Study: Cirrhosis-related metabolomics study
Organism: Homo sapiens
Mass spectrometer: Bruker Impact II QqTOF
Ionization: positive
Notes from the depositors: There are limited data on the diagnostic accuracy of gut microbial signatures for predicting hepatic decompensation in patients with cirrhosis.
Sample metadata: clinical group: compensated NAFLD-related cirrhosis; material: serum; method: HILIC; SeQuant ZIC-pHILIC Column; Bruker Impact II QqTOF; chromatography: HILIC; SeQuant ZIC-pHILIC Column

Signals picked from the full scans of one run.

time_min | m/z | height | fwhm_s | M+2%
32.27 | 126.055 | 6.5e2 | 38 | -
32.27 | 313.271 | 4.4e2 | 15 | -
32.30 | 283.226 | 8.3e2 | 114 | -
32.30 | 628.376 | 6.1e2 | 23 | -
32.30 | 329.210 | 8.7e2 | 73 | -
32.30 | 171.101 | 5.7e2 | 14 | -
32.34 | 297.278 | 1.4e3 | 105 | -
32.34 | 133.105 | 6.6e2 | 15 | -
32.34 | 211.168 | 5.9e2 | 23 | -
32.34 | 240.052 | 5.2e2 | 13 | -
32.34 | 229.196 | 5.2e2 | 11 | -
32.34 | 213.184 | 5.9e2 | 5 | -
32.34 | 419.315 | 5.1e2 | 10 | -
32.34 | 723.942 | 5.0e2 | 7 | -
32.34 | 299.257 | 4.1e2 | 6 | -
32.40 | 155.106 | 6.4e2 | 15 | -
32.40 | 123.081 | 5.4e2 | 21 | -
32.40 | 89.060 | 9.1e2 | 39 | -
32.40 | 244.190 | 5.9e2 | 70 | -
32.44 | 110.060 | 6.3e2 | 8 | -
32.44 | 200.164 | 5.4e2 | 18 | -
32.45 | 696.927 | 6.3e2 | 45 | -
32.45 | 298.281 | 4.8e2 | 10 | -
32.46 | 286.238 | 6.0e2 | 23 | -
32.46 | 723.939 | 5.0e2 | 4 | -
32.46 | 163.132 | 3.9e2 | 14 | -
32.50 | 376.340 | 6.3e2 | 6 | -
32.50 | 239.149 | 6.2e2 | 16 | -
32.50 | 229.200 | 6.0e2 | 16 | -
32.50 | 199.096 | 5.9e2 | 21 | -
32.50 | 682.489 | 3.8e2 | 13 | -
32.50 | 210.087 | 7.8e2 | 87 | -
32.50 | 102.128 | 6.7e2 | 73 | -
32.50 | 185.116 | 5.9e2 | 11 | -
32.55 | 155.106 | 7.5e2 | 15 | -
32.55 | 313.272 | 4.3e2 | 9 | -
32.58 | 315.235 | 1.1e3 | 10 | -
32.58 | 433.243 | 8.2e2 | 22 | -
32.61 | 159.065 | 5.9e2 | 25 | -
32.62 | 241.216 | 8.9e2 | 114 | -
32.62 | 723.937 | 5.6e2 | 55 | -
32.62 | 128.026 | 4.9e2 | 10 | -
32.65 | 300.254 | 6.0e2 | 13 | -
32.65 | 281.247 | 5.1e2 | 12 | -
32.65 | 109.076 | 8.0e2 | 123 | -
32.65 | 124.039 | 7.1e2 | 17 | -
32.67 | 628.377 | 6.4e2 | 16 | -
32.67 | 328.318 | 5.4e2 | 5 | -
32.67 | 493.153 | 4.3e2 | 13 | -
32.68 | 123.055 | 1.2e3 | 10 | -
32.68 | 241.178 | 7.1e2 | 37 | -
32.68 | 211.169 | 6.9e2 | 8 | -
32.68 | 244.189 | 5.5e2 | 33 | -
32.69 | 311.258 | 8.3e2 | 26 | -
32.71 | 428.276 | 8.1e2 | 26 | -
32.71 | 382.082 | 7.3e2 | 34 | -
32.71 | 227.200 | 7.2e2 | 31 | -
32.71 | 171.100 | 6.7e2 | 10 | -
32.71 | 664.459 | 6.8e2 | 15 | -
32.72 | 454.292 | 4.4e2 | 4 | -
32.73 | 229.197 | 5.2e2 | 6 | -
32.75 | 251.989 | 7.2e2 | 16 | -
32.77 | 416.215 | 1.3e3 | 60 | -
32.77 | 152.081 | 8.3e2 | 30 | -
32.77 | 561.312 | 4.9e2 | 14 | -
32.77 | 143.081 | 4.8e2 | 11 | -
32.78 | 119.087 | 7.4e2 | 63 | -
32.78 | 313.274 | 6.8e2 | 73 | -
32.78 | 251.185 | 6.7e2 | 15 | -
32.78 | 113.060 | 6.3e2 | 77 | -
32.78 | 239.199 | 4.2e2 | 13 | -
32.81 | 240.054 | 5.3e2 | 13 | -
32.83 | 73.065 | 6.2e2 | 9 | -
32.84 | 286.239 | 6.0e2 | 10 | -
32.84 | 299.257 | 5.1e2 | 7 | -
32.84 | 419.317 | 4.8e2 | 9 | -
32.89 | 153.065 | 8.0e2 | 33 | -
32.93 | 124.086 | 8.7e2 | 46 | -
32.93 | 376.343 | 7.6e2 | 84 | -
32.93 | 628.371 | 6.1e2 | 28 | -
32.94 | 115.070 | 9.5e2 | 13 | -
32.94 | 101.060 | 6.2e2 | 18 | -
32.94 | 229.199 | 6.0e2 | 4 | -
32.95 | 339.344 | 8.7e2 | 36 | -
32.99 | 163.132 | 4.9e2 | 20 | -
32.99 | 115.087 | 6.5e2 | 94 | -
32.99 | 437.267 | 5.2e2 | 13 | -
33.00 | 89.071 | 5.2e2 | 9 | -
33.00 | 137.070 | 3.9e2 | 11 | -
33.00 | 272.220 | 3.6e2 | 10 | -
33.05 | 312.297 | 4.3e2 | 11 | -
33.08 | 255.195 | 1.0e3 | 33 | -
33.08 | 403.093 | 8.6e2 | 101 | -
33.08 | 239.201 | 4.6e2 | 8 | -
33.08 | 97.065 | 4.4e2 | 10 | -
33.13 | 433.239 | 7.5e2 | 22 | -
33.13 | 311.257 | 6.4e2 | 31 | -
33.13 | 185.153 | 6.2e2 | 20 | -
33.13 | 314.269 | 5.7e2 | 32 | -
33.15 | 205.087 | 1.0e3 | 11 | -
